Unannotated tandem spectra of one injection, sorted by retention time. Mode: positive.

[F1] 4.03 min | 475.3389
70.0654 7
72.0809 6
84.9445 4
86.0965 11
91.9308 6
95.0854 6
120.0809 7
130.0499 5
147.0839 5
147.1161 5
169.0240 5
199.1117 5
341.3495 6
370.8201 5
475.3385 100

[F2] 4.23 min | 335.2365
95.0855 12
107.0856 9
109.1013 7
120.9703 7
125.0355 8
157.1017 11
164.1989 7
221.1351 8
223.1490 10
253.1572 8
276.7259 8
317.2259 14
320.7010 8
325.9370 8
335.2409 100

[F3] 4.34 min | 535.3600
70.0655 7
86.0965 6
142.9393 9
160.1856 6
189.2289 6
245.9903 6
259.8832 5
410.1240 9
535.3641 100

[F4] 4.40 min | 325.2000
86.0964 8
123.0796 6
129.1682 5
132.1017 6
133.1018 6
177.1280 7
202.0850 7
325.1990 100

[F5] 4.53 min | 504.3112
72.0809 2
86.0968 4
109.1009 4
148.0043 4
199.0332 3
327.8771 2
504.3111 100

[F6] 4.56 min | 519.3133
148.0036 13
447.2934 100
448.2963 11
519.3080 87

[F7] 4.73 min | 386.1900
56.9655 5
72.0812 11
81.0697 7
140.9566 6
220.8802 6
342.0436 6
350.3073 12
368.3391 9
386.1953 100

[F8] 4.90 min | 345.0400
58.9954 10
83.9402 5
137.8298 6
147.0306 6
153.9151 5
217.1228 5
241.0430 35
241.2362 52
257.0921 5
258.0043 67
299.0307 87
313.1058 9
313.3386 5
345.0371 100

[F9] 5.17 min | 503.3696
66.0752 3
69.0893 3
74.9994 3
137.0601 4
148.0042 5
252.9584 4
454.9039 4
503.3734 100

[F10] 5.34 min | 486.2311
60.9545 4
65.8820 3
81.0703 4
116.1211 4
132.0432 4
162.1125 6
169.0013 4
209.0888 4
238.0797 4
343.1378 5
359.1292 6
387.1618 7
445.2035 100
446.2087 9
463.2187 32

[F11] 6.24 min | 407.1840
81.0700 7
95.0859 8
104.1068 11
169.0262 9
184.0737 13
201.1634 6
277.1539 10
407.1826 100

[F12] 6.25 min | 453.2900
62.0604 3
78.1125 3
128.0322 16
155.0110 4
237.2839 5
299.2587 4
313.2733 21
348.2549 4
366.2631 15
371.2527 4
409.3630 4
429.9442 4
453.2946 100

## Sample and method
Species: Mus musculus
MS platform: Q Exactive
Extract: methanol-water (1:1)
Method: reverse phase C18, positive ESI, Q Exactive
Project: ABX 3D Mouse Plates 1-16
